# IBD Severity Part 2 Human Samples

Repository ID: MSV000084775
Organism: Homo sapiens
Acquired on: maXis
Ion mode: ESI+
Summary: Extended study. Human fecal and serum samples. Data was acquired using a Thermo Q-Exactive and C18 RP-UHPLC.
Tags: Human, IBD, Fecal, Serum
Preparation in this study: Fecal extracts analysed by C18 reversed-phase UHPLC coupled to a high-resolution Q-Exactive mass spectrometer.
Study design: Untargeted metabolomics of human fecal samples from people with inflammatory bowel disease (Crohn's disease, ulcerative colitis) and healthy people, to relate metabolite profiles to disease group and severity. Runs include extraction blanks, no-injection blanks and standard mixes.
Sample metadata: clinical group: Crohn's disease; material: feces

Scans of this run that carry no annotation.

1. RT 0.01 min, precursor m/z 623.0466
Ion m/z = 331.955,393.972,413.977,415.971,455.988,475.995,477.990,540.006,541.011,558.018
I(rel) = 96,192,105,148,162,182,329,999,109,283

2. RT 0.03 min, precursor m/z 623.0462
Ion m/z = 331.955,393.972,413.980,415.974,455.987,475.993,477.990,540.007,541.010,558.018
I(rel) = 72,202,119,124,194,162,395,999,109,324

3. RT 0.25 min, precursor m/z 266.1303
Ion m/z = 70.066,86.061,87.045,97.029,98.061,116.072,128.071,194.081,230.102,248.113
I(rel) = 214,334,651,522,999,185,510,166,170,275

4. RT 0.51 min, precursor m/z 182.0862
Ion m/z = 65.039,77.039,91.055,92.059,95.050,105.045,107.049,119.050,123.045,136.076
I(rel) = 53,167,999,75,323,45,275,238,107,107

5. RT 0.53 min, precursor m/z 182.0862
Ion m/z = 65.039,77.039,91.055,92.058,95.050,105.045,107.050,119.049,123.045,136.076
I(rel) = 107,145,999,72,259,63,262,164,57,53

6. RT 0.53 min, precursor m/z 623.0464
Ion m/z = 331.954,393.970,413.979,415.972,455.989,475.993,477.990,540.006,541.008,558.018
I(rel) = 76,159,86,119,158,184,314,999,119,289

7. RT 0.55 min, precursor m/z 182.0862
Ion m/z = 65.040,77.039,91.055,92.058,95.050,105.045,107.050,119.049,123.045,136.076
I(rel) = 80,139,999,74,282,75,290,154,75,66

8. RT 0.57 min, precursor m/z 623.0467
Ion m/z = 331.955,393.971,413.975,415.974,455.987,475.993,477.989,540.006,541.010,558.017
I(rel) = 84,229,111,114,215,197,339,999,107,316

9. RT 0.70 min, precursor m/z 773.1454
Ion m/z = 121.065,122.068,152.108,153.111
I(rel) = 320,51,999,115

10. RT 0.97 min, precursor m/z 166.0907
Ion m/z = 77.040,79.054,91.055,93.070,95.050,102.049,103.055,104.059,105.045,120.081
I(rel) = 287,77,230,43,59,44,999,88,136,336

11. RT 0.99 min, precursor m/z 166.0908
Ion m/z = 77.039,79.055,91.055,93.070,95.050,103.055,104.058,105.046,120.081
I(rel) = 300,79,243,55,82,999,87,105,348

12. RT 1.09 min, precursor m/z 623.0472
Ion m/z = 331.954,393.972,413.979,415.973,455.987,475.996,477.991,540.006,541.011,558.017
I(rel) = 83,187,109,105,166,224,327,999,113,349

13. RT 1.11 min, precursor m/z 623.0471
Ion m/z = 331.955,393.971,413.979,415.973,455.988,475.994,477.990,540.006,541.009,558.018
I(rel) = 93,140,124,118,149,176,343,999,112,257

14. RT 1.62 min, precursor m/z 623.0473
Ion m/z = 351.961,393.972,413.978,415.975,455.989,475.994,477.990,540.006,541.011,558.018
I(rel) = 77,194,104,124,170,205,354,999,104,291

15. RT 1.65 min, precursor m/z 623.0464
Ion m/z = 351.960,393.971,413.978,415.975,455.988,475.993,477.990,540.007,541.010,558.017
I(rel) = 64,123,90,105,139,195,324,999,104,281

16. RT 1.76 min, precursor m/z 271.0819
Ion m/z = 96.045,140.017,141.019,166.032
I(rel) = 128,999,115,108

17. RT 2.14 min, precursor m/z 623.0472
Ion m/z = 331.954,393.971,413.978,415.972,455.989,475.995,477.990,540.006,541.009,558.016
I(rel) = 90,170,118,100,186,211,380,999,134,339

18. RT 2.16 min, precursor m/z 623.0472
Ion m/z = 331.955,393.970,413.977,415.972,455.989,475.995,477.990,540.007,541.009,558.016
I(rel) = 130,170,138,117,213,184,407,999,163,297

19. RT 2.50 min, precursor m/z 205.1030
Ion m/z = 91.055,115.055,117.058,118.066,130.066,132.081,142.066,143.073,144.080,146.060
I(rel) = 298,579,427,999,314,236,314,553,232,353

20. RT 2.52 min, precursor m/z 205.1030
Ion m/z = 91.055,115.055,117.058,118.066,130.066,132.082,142.066,143.073,144.080,146.060
I(rel) = 291,500,365,999,325,240,255,540,223,237

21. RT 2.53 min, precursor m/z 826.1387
Ion m/z = 188.070,205.098,206.098,622.030,623.027
I(rel) = 259,216,43,999,76

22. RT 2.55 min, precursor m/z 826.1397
Ion m/z = 146.060,188.072,189.073,205.099,206.103,621.955,622.028,623.031,644.010
I(rel) = 44,345,44,341,56,40,999,274,42

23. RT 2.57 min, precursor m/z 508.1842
Ion m/z = 314.131,315.133,332.142,333.145,335.066
I(rel) = 434,166,999,223,41

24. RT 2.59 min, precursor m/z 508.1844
Ion m/z = 314.131,315.133,332.142,333.147,335.069
I(rel) = 451,98,999,185,43

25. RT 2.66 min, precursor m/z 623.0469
Ion m/z = 331.957,393.970,413.977,415.972,455.988,475.993,477.989,540.006,541.011,558.019
I(rel) = 74,220,123,136,177,206,382,999,139,375

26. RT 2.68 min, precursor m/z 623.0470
Ion m/z = 351.960,393.971,413.979,415.973,455.986,475.995,477.991,540.007,541.009,558.017
I(rel) = 91,174,110,123,165,222,419,999,136,339

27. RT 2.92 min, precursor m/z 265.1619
Ion m/z = 89.039,106.042,117.034,120.082,134.036,145.029,146.033,149.060,177.055,178.059
I(rel) = 275,49,715,83,109,999,58,330,599,58

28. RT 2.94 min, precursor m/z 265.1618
Ion m/z = 89.039,106.042,117.034,120.082,134.037,145.029,146.033,149.061,177.055,178.058
I(rel) = 275,56,745,67,122,999,100,307,437,56

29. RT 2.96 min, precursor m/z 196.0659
Ion m/z = 65.040,80.050,102.972,107.051,108.045,122.954,136.041,178.049
I(rel) = 84,999,52,71,996,52,433,104

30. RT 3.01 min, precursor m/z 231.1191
Ion m/z = 118.066,130.066,143.074,144.080,154.066,156.081,157.089,158.097,167.072,168.081
I(rel) = 114,283,999,79,109,247,157,609,123,297

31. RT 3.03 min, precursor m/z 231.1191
Ion m/z = 84.962,118.064,130.066,143.074,144.080,154.064,156.083,158.098,159.100,168.082
I(rel) = 138,211,385,999,93,153,249,767,128,372

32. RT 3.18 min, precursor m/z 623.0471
Ion m/z = 331.954,393.974,413.977,415.974,455.987,475.995,477.991,540.007,541.010,558.017
I(rel) = 91,188,71,127,156,172,314,999,110,265

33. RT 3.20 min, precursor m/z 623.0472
Ion m/z = 331.953,393.970,413.976,415.976,455.988,475.995,477.989,540.005,541.011,558.016
I(rel) = 97,223,119,134,178,215,353,999,118,330

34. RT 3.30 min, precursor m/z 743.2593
Ion m/z = 85.028,129.054,195.031,273.076,274.082,281.066,339.080,383.110,435.130,622.029
I(rel) = 143,47,62,999,129,49,55,93,75,59

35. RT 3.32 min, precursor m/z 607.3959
Ion m/z = 70.067,169.134,197.129,213.124,214.125,296.197,297.201,367.270,393.249,395.263
I(rel) = 124,297,872,999,159,900,203,155,63,229

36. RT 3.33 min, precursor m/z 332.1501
Ion m/z = 189.046,203.063,204.070,205.077,231.057,231.093,245.109,246.112,288.151,314.130
I(rel) = 128,265,335,246,281,190,999,163,449,297

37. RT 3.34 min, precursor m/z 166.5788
Ion m/z = 84.960,132.026,135.048,136.057,137.060,148.056,155.060,156.062,161.051,163.067
I(rel) = 912,237,302,999,182,696,270,155,228,517

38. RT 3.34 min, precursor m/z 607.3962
Ion m/z = 116.071,169.133,197.129,198.124,213.126,214.125,296.197,297.201,367.270,395.269
I(rel) = 153,260,522,89,733,123,999,148,107,337

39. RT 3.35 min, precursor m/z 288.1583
Ion m/z = 176.075,189.047,191.061,203.063,204.070,205.078,231.093,245.109,246.113,268.143
I(rel) = 98,175,139,457,358,348,213,999,237,108

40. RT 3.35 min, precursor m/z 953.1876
Ion m/z = 314.130,332.141,333.143,622.028
I(rel) = 43,999,265,128

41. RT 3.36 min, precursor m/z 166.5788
Ion m/z = 84.960,109.045,116.050,128.049,135.049,136.056,148.056,155.060,161.031,163.067
I(rel) = 392,205,164,191,401,999,528,371,162,540

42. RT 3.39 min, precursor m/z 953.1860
Ion m/z = 332.141,333.146,622.027
I(rel) = 999,185,112

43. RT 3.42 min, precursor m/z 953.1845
Ion m/z = 288.150,314.135,332.141,333.144,334.142,622.029
I(rel) = 47,46,999,205,48,132

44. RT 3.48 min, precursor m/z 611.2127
Ion m/z = 85.029,127.040,129.055,153.018,163.046,177.055,213.125,303.088,304.094,609.313
I(rel) = 149,70,89,124,57,123,92,999,62,157

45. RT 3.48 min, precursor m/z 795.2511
Ion m/z = 345.188,368.224,617.070,633.182,634.187,709.940
I(rel) = 812,799,999,825,892,985

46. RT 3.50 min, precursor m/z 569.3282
Ion m/z = 353.853,499.164
I(rel) = 999,893

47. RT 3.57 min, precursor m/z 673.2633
Ion m/z = 203.054,204.061,449.192,450.198,493.182,494.190,511.196,629.251,630.259,655.239
I(rel) = 999,56,220,82,229,74,99,168,63,54

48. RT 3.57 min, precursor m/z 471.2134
Ion m/z = 95.014,95.048,105.071,133.066,161.060,162.063,205.049,213.090,407.185,425.196
I(rel) = 218,135,128,174,999,173,142,167,155,734

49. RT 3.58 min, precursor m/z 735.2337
Ion m/z = 525.179,543.192,544.194,569.170,570.177,587.180,588.189,589.183,689.210,707.223
I(rel) = 158,333,105,302,126,999,184,127,196,104

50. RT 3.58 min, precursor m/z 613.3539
Ion m/z = 130.048,274.258,287.057,516.665,599.280
I(rel) = 608,545,999,572,518

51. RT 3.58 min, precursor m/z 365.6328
Ion m/z = 98.976,116.986,158.997,161.059,171.083,172.976,177.008,190.987,309.184,346.121
I(rel) = 866,122,999,225,86,97,513,82,134,275

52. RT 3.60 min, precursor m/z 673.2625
Ion m/z = 203.053,204.058,415.176,449.193,450.194,493.182,494.185,511.199,629.254,630.266
I(rel) = 999,81,54,214,61,277,108,131,209,57

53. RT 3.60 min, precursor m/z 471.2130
Ion m/z = 95.012,105.071,133.103,161.060,175.077,187.074,213.091,407.180,425.196,426.199
I(rel) = 223,263,148,999,129,124,130,153,682,199

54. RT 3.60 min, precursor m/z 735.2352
Ion m/z = 543.188,544.192,569.170,570.170,587.180,588.183,589.183,645.222,689.212,707.219
I(rel) = 224,112,302,76,999,288,95,107,214,137

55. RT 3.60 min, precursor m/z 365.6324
Ion m/z = 98.976,105.072,116.987,158.998,161.061,177.009,187.112,190.985,346.120,364.130
I(rel) = 910,135,299,999,250,607,152,198,151,218

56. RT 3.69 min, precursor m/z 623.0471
Ion m/z = 289.945,393.969,413.978,415.974,455.988,475.994,477.990,540.006,541.008,558.017
I(rel) = 84,181,128,119,186,186,430,999,106,341

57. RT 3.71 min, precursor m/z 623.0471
Ion m/z = 331.955,393.971,413.974,415.973,455.987,475.995,477.990,540.006,541.010,558.016
I(rel) = 99,169,76,126,149,161,372,999,152,299

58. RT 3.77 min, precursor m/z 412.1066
Ion m/z = 231.058,314.130,315.134,332.141,333.144
I(rel) = 161,910,173,999,140

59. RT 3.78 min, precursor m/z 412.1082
Ion m/z = 231.057,232.060,314.131,315.134,332.141,333.142,334.144
I(rel) = 268,57,776,245,999,213,43

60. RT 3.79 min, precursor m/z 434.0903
Ion m/z = 126.055,232.933,266.047,272.086,295.072,337.103,354.123,355.124,416.070,417.077
I(rel) = 59,68,67,131,97,64,519,126,999,169
